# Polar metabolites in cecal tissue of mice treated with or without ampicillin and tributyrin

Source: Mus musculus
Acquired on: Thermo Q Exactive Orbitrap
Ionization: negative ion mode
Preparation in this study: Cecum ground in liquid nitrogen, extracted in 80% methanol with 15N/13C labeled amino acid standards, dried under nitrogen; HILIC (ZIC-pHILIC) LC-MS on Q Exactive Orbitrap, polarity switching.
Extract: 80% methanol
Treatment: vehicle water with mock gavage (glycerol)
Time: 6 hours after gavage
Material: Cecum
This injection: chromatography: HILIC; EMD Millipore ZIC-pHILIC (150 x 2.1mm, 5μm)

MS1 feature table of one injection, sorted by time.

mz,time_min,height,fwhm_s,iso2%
299.109,2.00,5.4e4,7,-
61.008,2.03,1.5e5,37,-
382.235,2.03,4.0e4,9,-
639.521,2.04,3.0e5,9,-
665.392,2.04,2.8e5,5,-
636.493,2.04,1.2e5,9,-
696.306,2.04,1.1e5,9,-
684.263,2.04,8.9e4,7,-
713.269,2.04,7.7e4,7,-
323.190,2.06,3.8e5,11,-
337.205,2.06,3.2e5,12,-
351.221,2.06,2.4e5,7,-
353.216,2.06,2.1e5,16,-
395.246,2.06,1.7e5,16,-
397.226,2.06,1.5e5,11,-
96.960,2.06,1.4e5,9,-
197.027,2.06,1.1e5,7,-
93.010,2.06,7.2e4,13,-
397.332,2.06,6.9e4,11,-
693.497,2.07,4.0e5,11,-
469.284,2.07,3.4e5,14,-
455.269,2.07,3.3e5,11,-
640.401,2.07,2.5e5,9,-
667.480,2.07,2.3e5,11,-
647.490,2.07,2.2e5,9,-
727.445,2.07,2.1e5,7,-
513.311,2.07,1.8e5,13,-
549.452,2.07,1.7e5,13,-
573.332,2.07,1.5e5,9,-
645.474,2.07,1.2e5,7,-
859.537,2.07,1.2e5,7,-
632.498,2.07,1.2e5,9,-
353.200,2.09,3.9e5,12,-
79.957,2.09,3.7e5,16,-
209.085,2.09,2.8e5,10,-
381.232,2.09,1.9e5,12,-
79.956,2.09,1.7e5,16,-
332.174,2.09,1.3e5,7,-
367.358,2.09,1.2e5,5,-
121.030,2.09,1.1e5,18,-
237.117,2.09,9.2e4,9,-
479.284,2.10,3.9e5,18,-
669.497,2.10,3.7e5,11,-
671.418,2.10,3.5e5,11,-
474.363,2.10,3.4e5,11,-
523.364,2.10,3.2e5,11,-
792.491,2.10,2.8e5,11,-
476.342,2.10,2.5e5,9,-
635.490,2.10,2.5e5,11,-
529.305,2.10,2.3e5,11,-
569.171,2.10,2.0e5,11,-
459.370,2.10,1.9e5,7,-
582.511,2.10,1.8e5,11,-
621.474,2.10,1.7e5,7,-
651.485,2.10,1.7e5,9,-
543.320,2.10,1.6e5,9,-
848.552,2.10,1.4e5,7,-
599.360,2.10,1.4e5,7,-
339.327,2.12,2.3e5,9,-
349.205,2.12,2.3e5,7,-
388.253,2.12,2.1e5,9,-
390.268,2.12,2.1e5,10,-
401.255,2.12,2.0e5,10,-
363.221,2.12,1.6e5,9,-
168.989,2.12,1.6e5,9,-
386.237,2.12,1.5e5,12,-
170.997,2.12,8.6e4,9,-
779.547,2.12,3.8e5,9,-
667.590,2.12,3.6e5,7,-
653.505,2.12,3.6e5,14,-
471.333,2.12,3.4e5,9,-
571.352,2.12,3.0e5,11,-
551.303,2.12,2.7e5,16,-
472.347,2.12,2.6e5,9,-
521.294,2.12,2.5e5,9,-
678.481,2.12,2.4e5,7,-
653.407,2.12,2.3e5,7,-
581.370,2.12,1.9e5,7,-
730.512,2.12,1.8e5,7,-
527.395,2.12,1.7e5,7,-
431.338,2.15,3.0e5,16,-
281.143,2.15,2.6e5,10,-
251.096,2.15,2.4e5,10,-
295.264,2.15,2.4e5,12,-
297.280,2.15,2.3e5,12,-
205.160,2.15,2.2e5,12,-
357.301,2.15,2.1e5,10,-
285.223,2.15,1.5e5,7,-
457.317,2.15,3.1e5,12,-
627.557,2.15,3.1e5,12,-
672.470,2.15,2.7e5,34,-
443.302,2.15,2.7e5,7,-
534.284,2.15,2.6e5,7,-
565.248,2.15,1.8e5,7,-
612.394,2.15,1.6e5,9,-
244.101,2.18,3.8e5,10,-
389.291,2.18,3.2e5,14,-
91.040,2.18,3.1e5,14,-
362.237,2.18,2.8e5,12,-
423.275,2.18,1.9e5,12,-
